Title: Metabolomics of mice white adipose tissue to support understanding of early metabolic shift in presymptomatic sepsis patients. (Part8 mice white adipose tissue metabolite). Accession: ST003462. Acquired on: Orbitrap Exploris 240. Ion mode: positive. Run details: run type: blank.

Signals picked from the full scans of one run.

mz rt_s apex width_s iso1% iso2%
609.380 728 8.9e4 26 - -
123.055 728 6.8e4 8 - -
218.211 728 5.9e4 11 - -
702.537 729 1.4e5 9 44 -
804.488 729 7.3e4 7 - -
551.345 729 6.7e4 10 - -
315.253 729 6.5e4 7 - -
469.295 729 6.3e4 9 - -
510.400 730 2.3e5 10 37 -
183.174 730 6.6e4 28 - -
114.055 730 6.5e4 14 - -
507.793 730 6.1e4 4 - -
267.268 730 6.0e4 6 - -
684.203 730 5.8e4 5 - -
471.796 730 5.5e4 6 - -
361.222 730 7.2e4 17 - -
136.990 730 6.8e4 10 - -
448.350 731 6.2e4 9 - -
658.510 732 2.0e5 7 32 -
213.185 732 6.9e4 15 - -
760.463 732 6.0e4 8 - -
466.374 732 1.9e5 9 - -
285.298 732 9.0e4 98 - -
253.946 732 7.5e4 9 - -
532.710 732 7.1e4 16 - -
518.813 732 6.4e4 7 - -
153.127 732 5.9e4 7 - -
608.385 732 5.4e4 5 - -
344.316 733 1.6e5 7 - -
730.532 733 9.9e4 7 - -
528.768 733 6.8e4 13 - -
336.326 733 5.8e4 7 - -
267.230 733 1.2e5 20 - -
543.842 733 1.0e5 58 - -
189.112 733 7.7e4 58 - -
103.075 733 7.4e4 36 - -
614.484 734 2.1e5 7 30 -
249.206 734 7.9e4 108 - -
111.080 734 7.7e4 66 - -
624.236 734 7.0e4 26 - -
192.008 734 6.4e4 7 - -
402.358 734 5.1e4 3 - -
331.889 735 7.4e4 18 - -
445.288 735 6.2e4 7 - -
384.838 735 6.1e4 7 - -
288.290 735 6.0e4 4 - -
372.319 735 5.5e4 5 - -
529.332 735 5.5e4 4 - -
359.242 735 5.3e4 11 - -
686.504 735 1.5e5 7 - -
255.158 735 8.3e4 67 - -
300.290 735 8.3e4 43 - -
168.102 735 7.2e4 6 - -
670.233 735 4.9e4 5 - -
570.458 736 2.7e5 7 38 -
327.078 736 7.4e4 7 - -
207.174 736 7.2e4 4 - -
152.969 736 7.1e4 5 - -
148.097 736 6.8e4 3 - -
230.183 736 5.9e4 13 - -
297.279 737 1.8e5 8 - -
337.272 737 1.0e5 26 - -
174.962 737 7.8e4 43 - -
517.778 737 7.6e4 7 - -
144.102 737 6.4e4 4 - -
245.051 737 6.3e4 5 - -
187.096 737 6.3e4 7 - -
297.242 737 6.1e4 3 - -
474.415 737 1.1e5 35 - -
258.215 737 8.5e4 122 - -
315.134 737 8.5e4 32 - -
573.358 737 7.1e4 6 - -
495.345 737 6.9e4 15 - -
469.295 737 6.8e4 9 - -
193.159 737 5.7e4 9 - -
179.143 737 5.6e4 5 - -
643.483 738 8.0e4 4 - -
287.269 738 6.4e4 18 - -
229.143 738 5.2e4 7 - -
85.101 739 7.8e4 14 - -
684.204 739 7.0e4 5 - -
526.431 739 3.0e5 7 28 -
535.335 739 1.1e5 49 - -
180.102 739 5.6e4 7 - -
422.348 740 9.2e4 20 - -
277.180 740 8.7e4 51 - -
279.232 740 8.1e4 54 - -
127.112 740 8.0e4 21 - -
253.180 740 7.8e4 92 - -
114.055 740 5.4e4 3 - -
431.777 740 5.2e4 3 - -
206.988 741 6.8e4 8 - -
556.441 741 5.5e4 12 - -
482.405 741 2.5e5 8 38 -
309.240 741 8.7e4 19 - -
313.310 741 6.1e4 7 - -
243.195 742 7.6e4 63 - -
267.268 742 6.4e4 7 - -
287.258 742 6.2e4 9 - -
598.452 743 2.6e5 8 28 -
439.378 743 2.5e5 30 - -
402.358 743 8.1e4 7 - -
215.126 743 7.3e4 84 - -
522.753 743 6.8e4 10 - -
113.096 743 6.7e4 18 - -
97.101 743 6.4e4 18 - -
183.174 743 5.5e4 5 - -
479.371 743 3.7e5 32 33 -
477.301 743 8.1e4 14 - -
88.039 743 7.7e4 45 - -
177.956 743 7.0e4 7 - -
187.133 743 6.6e4 3 - -
430.389 743 5.9e4 6 - -
521.772 743 5.7e4 7 - -
185.154 743 5.7e4 9 - -
438.379 744 2.9e5 8 - -
385.379 744 2.0e5 7 - -
199.126 744 8.5e4 46 - -
244.191 744 8.3e4 140 - -
135.117 745 7.5e4 48 - -
701.410 745 7.2e4 22 - -
158.118 745 6.4e4 6 - -
691.350 745 5.8e4 4 - -
289.274 745 2.9e5 11 - -
394.353 745 1.8e5 9 30 -
230.890 745 6.9e4 14 - -
361.222 745 6.4e4 16 - -
319.284 745 5.9e4 29 - -
229.143 745 5.1e4 4 - -
377.326 746 1.1e5 7 - -
93.070 746 6.2e4 13 - -
595.371 746 6.1e4 21 - -
150.112 746 5.6e4 7 - -
137.096 747 9.5e4 80 - -
88.022 747 7.2e4 22 - -
551.345 747 6.3e4 11 - -
114.055 747 5.3e4 4 - -
554.428 748 2.0e5 7 37 -
350.326 748 1.9e5 9 - -
427.303 748 1.8e5 7 - -
440.382 748 8.2e4 20 - -
579.361 748 7.3e4 25 - -
503.799 748 6.9e4 17 - -
446.802 748 6.6e4 11 - -
359.243 748 6.1e4 7 - -
313.310 748 6.0e4 10 - -
804.490 748 5.7e4 4 - -
571.429 748 5.6e4 6 - -
245.051 748 5.1e4 6 - -
348.275 749 2.5e5 5 - -
333.300 749 2.4e5 13 - -
433.332 749 7.2e4 5 - -
67.054 749 7.1e4 24 - -
517.778 749 6.9e4 21 - -
565.855 749 6.8e4 8 - -
230.183 749 6.7e4 10 - -
305.248 749 6.6e4 4 - -
246.178 749 5.9e4 12 - -
467.301 749 5.6e4 10 - -
573.358 749 5.2e4 5 - -
103.050 749 7.8e4 33 - -
564.359 749 7.6e4 18 - -
73.969 749 6.3e4 10 - -
187.133 749 6.3e4 14 - -
141.001 749 5.8e4 12 - -
127.075 750 6.5e4 12 - -
477.301 751 8.6e4 66 - -
297.242 751 7.7e4 18 - -
609.381 751 8.2e4 18 - -
549.507 751 6.7e4 15 - -
199.133 751 6.7e4 14 - -
132.102 751 6.4e4 12 - -
760.463 752 9.0e4 17 - -
380.337 752 6.7e4 27 - -
103.075 752 5.5e4 10 - -
510.400 753 1.8e5 8 - -
327.078 753 7.9e4 79 - -
297.082 753 7.8e4 3 - -
470.812 753 6.9e4 13 - -
632.277 753 6.7e4 11 - -
331.889 753 5.9e4 4 - -
471.795 753 5.7e4 8 - -
308.279 753 5.6e4 9 - -
496.421 753 5.0e4 11 - -
469.296 753 7.2e4 11 - -
200.165 753 7.2e4 13 - -
183.174 753 6.5e4 18 - -
422.311 753 6.5e4 9 - -
489.314 753 6.4e4 6 - -
285.206 753 6.2e4 7 - -
128.964 753 6.1e4 3 - -
196.126 753 5.8e4 18 - -
139.075 754 7.6e4 66 - -
89.964 754 7.3e4 12 - -
129.048 754 7.1e4 30 - -
185.154 754 6.8e4 20 - -
114.066 754 5.9e4 7 - -
229.143 754 5.6e4 4 - -
513.416 754 5.5e4 7 - -
323.916 755 9.0e4 54 - -
